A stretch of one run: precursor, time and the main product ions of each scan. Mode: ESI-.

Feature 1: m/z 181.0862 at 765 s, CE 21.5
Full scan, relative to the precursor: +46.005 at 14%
(136.9823, 48);
(137.0595, 25);
(137.0956, 20);
(139.0752, 37);
(153.0919, 13);
(181.0858, 100)

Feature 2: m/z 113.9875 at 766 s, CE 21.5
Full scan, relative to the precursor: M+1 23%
(59.0485, 5);
(68.9942, 100);
(69.9976, 87);
(97.9298, 9);
(104.1263, 3);
(113.9873, 16)

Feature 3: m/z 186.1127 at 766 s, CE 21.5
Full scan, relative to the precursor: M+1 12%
(95.9948, 2);
(125.0958, 57);
(142.8968, 9);
(158.8921, 9);
(170.7936, 2);
(186.1127, 100)

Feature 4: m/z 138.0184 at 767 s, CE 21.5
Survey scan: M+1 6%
(94.0282, 4);
(108.0200, 10);
(111.0074, 6);
(138.0184, 100)

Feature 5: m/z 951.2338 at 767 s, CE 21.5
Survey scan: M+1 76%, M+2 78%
(74.9889, 3);
(91.0206, 77);
(92.9997, 2);
(149.0086, 6);
(165.0398, 100);
(223.0279, 45);
(239.0593, 39);
(297.0465, 10);
(313.0785, 5);
(397.1352, 1);
(413.3199, 2);
(500.8439, 1);
(536.0968, 2)

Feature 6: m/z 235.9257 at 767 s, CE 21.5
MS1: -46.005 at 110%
(52.9081, 11);
(55.9620, 11);
(68.0514, 14);
(70.9031, 48);
(91.9299, 26);
(103.9188, 33);
(136.0833, 13);
(145.9299, 25);
(174.0086, 21);
(176.0245, 72);
(178.0402, 100);
(193.0672, 13);
(233.2011, 13)

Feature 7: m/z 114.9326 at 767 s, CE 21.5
(59.0123, 4);
(64.0590, 4);
(68.9942, 33);
(71.0438, 5);
(97.9296, 9);
(99.9243, 68);
(114.9327, 100)

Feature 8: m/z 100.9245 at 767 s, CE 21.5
(58.9869, 2);
(100.9246, 100)

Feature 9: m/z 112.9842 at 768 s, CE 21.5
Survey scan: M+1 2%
(59.0486, 1);
(68.9942, 100);
(112.9842, 10)

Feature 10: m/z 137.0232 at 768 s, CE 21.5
(93.0330, 100);
(137.0233, 94)

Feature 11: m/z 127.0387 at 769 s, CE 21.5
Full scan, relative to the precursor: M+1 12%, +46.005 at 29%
(52.7914, 16);
(70.8280, 100);
(81.4922, 16);
(83.0488, 65);
(127.0383, 33)

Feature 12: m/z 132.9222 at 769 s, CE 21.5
(100.9319, 5);
(115.9193, 100);
(116.9196, 4);
(132.9221, 20)

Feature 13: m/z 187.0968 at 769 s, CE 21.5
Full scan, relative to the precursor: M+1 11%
(59.0123, 1);
(125.0595, 2);
(125.0958, 49);
(139.0300, 1);
(142.8971, 4);
(143.0709, 2);
(143.1063, 1);
(143.8976, 5);
(156.9925, 1);
(158.8923, 6);
(159.8927, 6);
(169.0869, 1);
(187.0968, 100)

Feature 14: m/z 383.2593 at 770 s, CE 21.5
(337.3472, 100)

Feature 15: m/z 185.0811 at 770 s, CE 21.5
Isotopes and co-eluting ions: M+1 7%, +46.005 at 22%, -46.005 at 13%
(70.9368, 32);
(88.1186, 6);
(97.0106, 7);
(97.0643, 9);
(107.9478, 6);
(123.0799, 10);
(125.0958, 27);
(140.8989, 35);
(141.0908, 100);
(156.8937, 60);
(185.0811, 72)

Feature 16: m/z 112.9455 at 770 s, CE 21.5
(59.0487, 1);
(68.9942, 100)

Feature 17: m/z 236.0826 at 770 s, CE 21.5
(91.9301, 17);
(103.9186, 40);
(107.9256, 16);
(122.8671, 13);
(145.9295, 16);
(174.0085, 32);
(176.0246, 77);
(178.0403, 100);
(196.1440, 12);
(236.0837, 17)

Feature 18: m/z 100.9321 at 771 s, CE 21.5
(53.0224, 1);
(100.9321, 100)

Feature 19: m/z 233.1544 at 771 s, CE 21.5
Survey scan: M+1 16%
(70.9166, 1);
(70.9208, 4);
(97.0640, 1);
(159.0650, 1);
(188.9408, 2);
(233.1540, 100)

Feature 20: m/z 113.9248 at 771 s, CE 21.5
(55.9661, 3);
(68.9942, 94);
(69.9975, 88);
(70.0282, 4);
(97.9300, 13);
(104.8730, 3);
(113.9249, 100)

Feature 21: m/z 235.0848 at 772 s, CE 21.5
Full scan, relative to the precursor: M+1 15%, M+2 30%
(75.9524, 22);
(90.9322, 50);
(102.9318, 26);
(103.9184, 51);
(106.9271, 26);
(128.9848, 32);
(145.0160, 100);
(146.9584, 52);
(173.0106, 22);
(178.0397, 39);
(178.9948, 20)

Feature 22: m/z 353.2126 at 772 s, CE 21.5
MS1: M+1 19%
(52.9439, 5);
(52.9999, 5);
(159.9773, 5);
(166.8518, 4);
(206.9725, 5);
(353.2120, 100)

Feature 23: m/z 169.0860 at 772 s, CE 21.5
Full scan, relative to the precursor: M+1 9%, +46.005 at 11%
(71.0488, 13);
(83.0806, 4);
(97.0644, 8);
(125.0593, 16);
(125.0959, 100);
(169.0860, 57)

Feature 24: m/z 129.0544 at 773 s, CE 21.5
(51.0234, 20);
(85.0280, 100);
(99.9238, 49);
(101.0232, 44);
(129.0544, 75)

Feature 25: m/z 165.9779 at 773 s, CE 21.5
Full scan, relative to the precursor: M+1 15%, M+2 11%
(165.9780, 100);
(166.0133, 5);
(166.0491, 13);
(166.0864, 3)

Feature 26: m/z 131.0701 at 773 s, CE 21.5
(70.0732, 23);
(70.0774, 95);
(72.8978, 12);
(85.0644, 34);
(87.0437, 100);
(99.9243, 49);
(113.9249, 76);
(131.0700, 79)

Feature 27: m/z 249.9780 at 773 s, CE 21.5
(50.0090, 59);
(52.9748, 56);
(103.9186, 100);
(159.0811, 67)

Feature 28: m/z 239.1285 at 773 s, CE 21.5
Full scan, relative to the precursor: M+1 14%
(69.9042, 9);
(70.8771, 20);
(70.8813, 38);
(195.1382, 100);
(206.8267, 10);
(223.0276, 73);
(239.1284, 35)

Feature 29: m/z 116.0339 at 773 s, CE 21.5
(73.0279, 5);
(99.9243, 100);
(100.9243, 5);
(116.0337, 4)

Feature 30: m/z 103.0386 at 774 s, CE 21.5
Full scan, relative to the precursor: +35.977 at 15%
(57.0331, 100);
(59.0487, 18);
(103.0386, 37)

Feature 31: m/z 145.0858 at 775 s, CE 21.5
(83.0488, 11);
(99.0799, 5);
(99.9242, 6);
(100.9321, 41);
(101.0593, 11);
(101.9321, 5);
(110.9423, 1);
(115.9193, 100);
(116.9193, 12);
(116.9271, 5);
(132.9220, 2);
(145.0858, 11)

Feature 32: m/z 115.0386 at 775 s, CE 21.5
(68.9943, 35);
(71.0486, 5);
(97.9299, 13);
(98.0233, 5);
(99.9243, 100)

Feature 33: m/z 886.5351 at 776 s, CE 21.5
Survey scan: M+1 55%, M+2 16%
(100.9321, 16);
(115.9193, 44);
(116.9268, 1);
(156.9800, 1);
(158.9744, 100);
(219.2365, 1)

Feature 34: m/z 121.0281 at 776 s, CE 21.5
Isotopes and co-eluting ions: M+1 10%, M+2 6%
(51.6956, 2);
(62.1979, 2);
(65.2056, 3);
(70.8358, 14);
(86.3794, 3);
(94.0283, 8);
(98.2923, 3);
(101.8416, 2);
(104.4375, 3);
(121.0281, 100)

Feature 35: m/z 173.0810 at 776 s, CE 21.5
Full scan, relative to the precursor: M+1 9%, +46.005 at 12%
(59.0123, 7);
(64.0075, 2);
(70.9379, 12);
(71.0123, 3);
(99.9241, 6);
(100.9320, 3);
(111.0801, 68);
(115.9194, 9);
(116.9268, 8);
(129.0550, 5);
(129.0908, 6);
(145.0856, 3);
(173.0809, 100)

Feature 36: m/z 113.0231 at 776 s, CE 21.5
(59.0487, 1);
(68.9942, 100)

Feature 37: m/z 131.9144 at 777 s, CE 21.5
(82.1767, 2);
(85.4177, 2);
(97.2665, 5);
(99.4169, 2);
(99.9242, 7);
(100.9321, 7);
(101.8309, 2);
(115.9193, 100)

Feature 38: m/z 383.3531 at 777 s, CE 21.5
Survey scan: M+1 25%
(383.2579, 3);
(383.3530, 100);
(383.4348, 1);
(383.4550, 1)

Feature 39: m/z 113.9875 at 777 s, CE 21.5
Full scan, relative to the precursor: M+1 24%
(68.9942, 100);
(69.9976, 77);
(79.8703, 3);
(80.0832, 3);
(97.9298, 12);
(113.9876, 15)

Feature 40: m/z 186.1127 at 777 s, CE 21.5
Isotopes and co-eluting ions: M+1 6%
(93.0299, 2);
(115.0162, 2);
(125.0958, 64);
(142.0945, 3);
(142.8970, 6);
(158.8918, 8);
(169.0866, 4);
(186.1126, 100)

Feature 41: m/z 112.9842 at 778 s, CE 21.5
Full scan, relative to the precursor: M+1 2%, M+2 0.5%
(59.0487, 1);
(68.9942, 100);
(70.8819, 1);
(112.9842, 10)

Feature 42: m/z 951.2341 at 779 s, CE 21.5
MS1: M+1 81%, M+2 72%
(70.8994, 4);
(74.9892, 5);
(91.0206, 80);
(92.9999, 3);
(149.0083, 6);
(165.0398, 100);
(223.0052, 2);
(223.0278, 49);
(223.0505, 1);
(239.0594, 36);
(297.0471, 11);
(313.0793, 7);
(315.0568, 1)

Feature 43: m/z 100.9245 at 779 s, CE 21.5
(83.9289, 3);
(100.9246, 100)

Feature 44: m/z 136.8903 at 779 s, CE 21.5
(70.8934, 2);
(93.0331, 16);
(136.8904, 100)

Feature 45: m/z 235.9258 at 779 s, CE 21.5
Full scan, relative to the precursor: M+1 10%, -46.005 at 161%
(71.0899, 28);
(71.0941, 31);
(91.9296, 24);
(103.9185, 27);
(109.1439, 12);
(158.9152, 10);
(166.8720, 10);
(176.0239, 76);
(178.0402, 100)

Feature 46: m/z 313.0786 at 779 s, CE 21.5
(63.0919, 6);
(75.0072, 100);
(91.0205, 84);
(113.0464, 5);
(255.2336, 13);
(287.8824, 6);
(297.0460, 6)

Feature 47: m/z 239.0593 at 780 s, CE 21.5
(65.0491, 6);
(154.0623, 11);
(195.1385, 65);
(223.0278, 100)

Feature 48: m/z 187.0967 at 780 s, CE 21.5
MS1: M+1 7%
(59.0122, 2);
(103.9579, 1);
(125.0959, 46);
(126.0992, 3);
(142.8970, 3);
(143.8977, 4);
(158.8922, 5);
(159.8927, 5);
(169.0484, 1);
(169.0866, 2);
(187.0968, 100)

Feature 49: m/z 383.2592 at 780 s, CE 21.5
(383.2621, 10);
(383.3530, 100);
(383.4548, 1)

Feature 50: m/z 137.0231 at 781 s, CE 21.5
(57.8988, 14);
(93.0331, 100);
(108.0206, 17);
(137.0236, 97)

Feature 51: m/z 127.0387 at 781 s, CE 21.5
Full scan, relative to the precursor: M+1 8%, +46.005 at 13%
(55.0686, 8);
(69.9374, 100);
(83.0487, 32)

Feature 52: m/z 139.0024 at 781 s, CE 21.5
(111.0072, 100);
(139.0033, 100)

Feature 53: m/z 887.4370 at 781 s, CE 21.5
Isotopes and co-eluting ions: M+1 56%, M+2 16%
(115.0961, 6);
(196.0366, 11);
(214.0474, 11);
(226.9254, 8);
(256.2320, 6);
(270.9655, 12);
(288.9779, 10);
(526.9158, 8);
(533.1938, 15);
(535.2104, 46);
(544.8112, 7);
(551.2022, 10);
(553.2203, 9);
(579.2006, 100);
(795.4222, 50);
(806.0152, 7)

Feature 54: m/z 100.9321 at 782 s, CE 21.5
(54.9153, 1);
(57.0330, 1);
(100.9321, 100)

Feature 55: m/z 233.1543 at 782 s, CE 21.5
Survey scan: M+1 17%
(70.9177, 5);
(83.0488, 1);
(159.0650, 2);
(188.9417, 1);
(233.1540, 100)

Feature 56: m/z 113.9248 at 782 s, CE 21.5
(68.9942, 100);
(69.9975, 87);
(97.9297, 12);
(104.8596, 4);
(113.9248, 98)

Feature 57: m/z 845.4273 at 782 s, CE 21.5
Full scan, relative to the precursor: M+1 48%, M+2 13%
(81.0594, 2);
(93.8585, 2);
(93.9390, 5);
(100.9317, 2);
(116.9274, 2);
(127.9655, 2);
(172.9546, 2);
(236.9251, 4);
(694.9144, 2);
(754.3884, 5);
(797.4027, 3);
(809.4141, 5);
(827.4178, 12);
(845.4261, 100)

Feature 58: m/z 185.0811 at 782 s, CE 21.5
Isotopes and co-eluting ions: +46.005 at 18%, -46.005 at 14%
(96.1095, 7);
(123.0800, 15);
(125.0956, 24);
(140.8984, 26);
(141.0910, 100);
(156.8939, 44);
(174.0527, 7);
(185.0810, 79)

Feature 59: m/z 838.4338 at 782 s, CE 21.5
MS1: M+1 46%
(141.9590, 8);
(266.9282, 5);
(279.2321, 10);
(408.1078, 5);
(519.7686, 4);
(558.1961, 6);
(778.3862, 21);
(820.4250, 19);
(838.4319, 100)

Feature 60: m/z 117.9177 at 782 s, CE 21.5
(69.0441, 64);
(69.0483, 31);
(79.1045, 4);
(99.9242, 100);
(100.9243, 18);
(117.9176, 42)

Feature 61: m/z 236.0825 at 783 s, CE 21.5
(58.0124, 5);
(68.9956, 100);
(68.9998, 31);
(87.9237, 4);
(91.9301, 9);
(103.9187, 12);
(174.0083, 7);
(176.0243, 22);
(178.0401, 34);
(236.0833, 11)

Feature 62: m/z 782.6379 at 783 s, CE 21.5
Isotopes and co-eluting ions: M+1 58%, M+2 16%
(168.0423, 1);
(722.6167, 100)

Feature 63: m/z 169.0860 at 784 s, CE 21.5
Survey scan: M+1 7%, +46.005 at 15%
(71.0487, 6);
(97.0645, 7);
(125.0595, 11);
(125.0958, 100);
(169.0861, 44)

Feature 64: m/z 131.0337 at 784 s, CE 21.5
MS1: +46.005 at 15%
(66.9692, 15);
(85.0643, 42);
(87.0435, 100);
(99.9241, 19);
(113.9250, 77);
(131.0335, 50)

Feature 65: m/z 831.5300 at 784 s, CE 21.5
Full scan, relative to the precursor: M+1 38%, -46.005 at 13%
(58.7839, 3);
(65.5960, 3);
(71.1985, 4);
(71.2047, 9);
(71.2082, 7);
(88.8330, 3);
(92.3942, 5);
(260.2162, 3);
(440.4983, 4);
(831.5326, 100)

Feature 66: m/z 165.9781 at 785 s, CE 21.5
(72.9290, 3);
(165.9780, 100)

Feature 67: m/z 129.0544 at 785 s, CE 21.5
(62.0237, 16);
(82.0764, 16);
(85.0279, 100);
(125.8339, 19);
(129.0547, 30)

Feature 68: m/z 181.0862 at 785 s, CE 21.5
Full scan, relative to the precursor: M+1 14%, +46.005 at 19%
(136.9820, 38);
(137.0594, 27);
(139.0752, 39);
(181.0861, 100)

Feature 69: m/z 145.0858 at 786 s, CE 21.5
(83.0487, 18);
(99.0799, 7);
(99.9241, 5);
(100.9322, 34);
(101.0594, 14);
(101.9323, 4);
(115.9193, 100);
(116.9193, 12);
(116.9270, 3);
(145.0857, 11)

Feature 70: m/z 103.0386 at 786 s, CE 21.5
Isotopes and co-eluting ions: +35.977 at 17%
(57.0331, 100);
(59.0486, 30);
(100.9244, 18);
(103.0387, 47)

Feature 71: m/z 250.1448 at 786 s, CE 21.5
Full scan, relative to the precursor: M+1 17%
(70.8810, 15);
(81.1176, 3);
(103.9922, 3);
(175.8257, 3);
(204.9814, 4);
(250.1447, 100)

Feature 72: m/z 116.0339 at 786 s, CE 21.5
(73.0279, 8);
(98.0227, 4);
(99.9242, 100);
(100.9247, 4)

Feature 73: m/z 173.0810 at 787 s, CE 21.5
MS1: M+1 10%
(59.0122, 6);
(99.9242, 4);
(111.0801, 62);
(112.0833, 5);
(115.9188, 4);
(116.9268, 3);
(127.1108, 4);
(129.0542, 6);
(145.0859, 3);
(150.1038, 3);
(173.0810, 100)

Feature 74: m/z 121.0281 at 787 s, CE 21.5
(57.4025, 3);
(61.8089, 3);
(70.6157, 15);
(70.6198, 5);
(72.2008, 3);
(81.2563, 3);
(81.7124, 3);
(82.0069, 3);
(94.0282, 6);
(97.2651, 3);
(105.4931, 3);
(121.0282, 100)

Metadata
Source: Solanum lycopersicum
MS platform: Thermo Q Exactive Plus Orbitrap
Run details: extract: isopropanol/chloroform/methanol lipid extraction; material: roots; treatment: hypoxia (48 h waterlogging); strain: Moneymaker; method: C30 reversed phase, negative mode; chromatography: Reversed phase; Thermo Accucore C30 (150 x 2.1mm,2.6um)
Title: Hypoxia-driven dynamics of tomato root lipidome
